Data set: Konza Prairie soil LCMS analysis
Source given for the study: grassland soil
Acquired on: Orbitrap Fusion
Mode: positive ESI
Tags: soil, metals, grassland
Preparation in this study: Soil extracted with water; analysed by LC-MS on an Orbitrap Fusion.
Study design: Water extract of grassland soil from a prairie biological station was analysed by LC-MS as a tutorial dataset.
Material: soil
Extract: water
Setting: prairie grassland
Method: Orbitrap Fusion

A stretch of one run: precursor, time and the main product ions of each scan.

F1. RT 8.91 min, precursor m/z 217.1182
DOMINANT: 116.0112 73.9319. INTERMEDIATE: 69.9443. MINOR: 55.9348 154.9021 110.9928 114.1137 83.9520 153.0471.

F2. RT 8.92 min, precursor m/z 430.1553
DOMINANT: 106.0373. INTERMEDIATE: 84.9552 127.0424 163.0499 144.9240 98.9864. MINOR: 316.1526 250.2156 141.1073 335.7545 353.1053 78.0732 398.0356 267.3275 288.9243 256.0427 90.9787 355.1375.

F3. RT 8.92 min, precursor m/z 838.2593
DOMINANT: 335.0472 260.9639 173.0378. INTERMEDIATE: 98.9502. MINOR: 145.1256 126.9992 154.9880 108.9652 335.7544 163.0306 334.3984.

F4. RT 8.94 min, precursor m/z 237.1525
DOMINANT: 158.8068 176.8315 204.8176 56.9422 57.8926. INTERMEDIATE: 186.8667 59.9712 194.8004 75.0326 84.9420 191.0050 218.9320 162.9349 86.9673 146.9521 144.9879 222.9222 131.0282.

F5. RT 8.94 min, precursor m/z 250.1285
DOMINANT: 204.0751. INTERMEDIATE: 72.8760. MINOR: 59.9128 162.0449 84.9292 232.0321 144.1225 176.9541.

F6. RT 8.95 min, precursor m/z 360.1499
DOMINANT: 163.0185 145.0497 127.0783 90.8634. INTERMEDIATE: 97.0435 270.0725 284.1173 104.8620 314.1010 68.9460 181.0162. MINOR: 266.1085 115.1169 241.1204 186.8782 301.8571 230.1752 282.0343.

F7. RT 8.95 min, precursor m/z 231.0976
DOMINANT: 115.9503 196.0838 69.9276 87.8867. INTERMEDIATE: 125.0060 171.0364. MINOR: 188.9189 213.0171 149.9233 185.0180 214.2159 109.9820 104.9142 84.8817 188.2104 96.9774 194.9327 156.8557.

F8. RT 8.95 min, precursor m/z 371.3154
DOMINANT: 284.9711 101.0018 128.9645 110.9364 146.9457. INTERMEDIATE: 91.0805 70.9869 268.8897 281.0798 72.8940 280.1663. MINOR: 298.9000 243.8684 240.0253 234.8566 312.8952 266.9224 269.7440.

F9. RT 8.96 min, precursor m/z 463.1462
DOMINANT: 359.9257. INTERMEDIATE: 358.7717 342.0059 90.9945 148.9140 341.0168 325.9460. MINOR: 225.1746 360.9194 150.0167 288.9401 325.0418 168.0242 226.0315 166.8633 342.8214 362.7520 73.0028.

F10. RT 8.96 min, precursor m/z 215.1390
DOMINANT: 116.0937 71.9873. MINOR: 54.9310 84.9209 198.0571 169.0768 95.0080 73.9442 176.8051 109.0432 112.9818 133.0477.

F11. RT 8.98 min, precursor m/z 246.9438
DOMINANT: 176.8745 71.9897 183.0690 83.9472 204.8897 186.8973 118.0399. INTERMEDIATE: 101.9770 86.0084 102.9600 176.2035 232.8762 214.7595 138.1224 155.0161 127.9894. MINOR: 204.2265 143.1590.

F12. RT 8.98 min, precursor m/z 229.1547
DOMINANT: 142.0573 83.9600 71.9154. INTERMEDIATE: 196.9830 212.0345 124.1424 97.1299 114.0692 117.9943. MINOR: 193.1782 70.9374 125.0310 98.9124 95.0219 85.9161 100.9220 183.0341 211.1217.
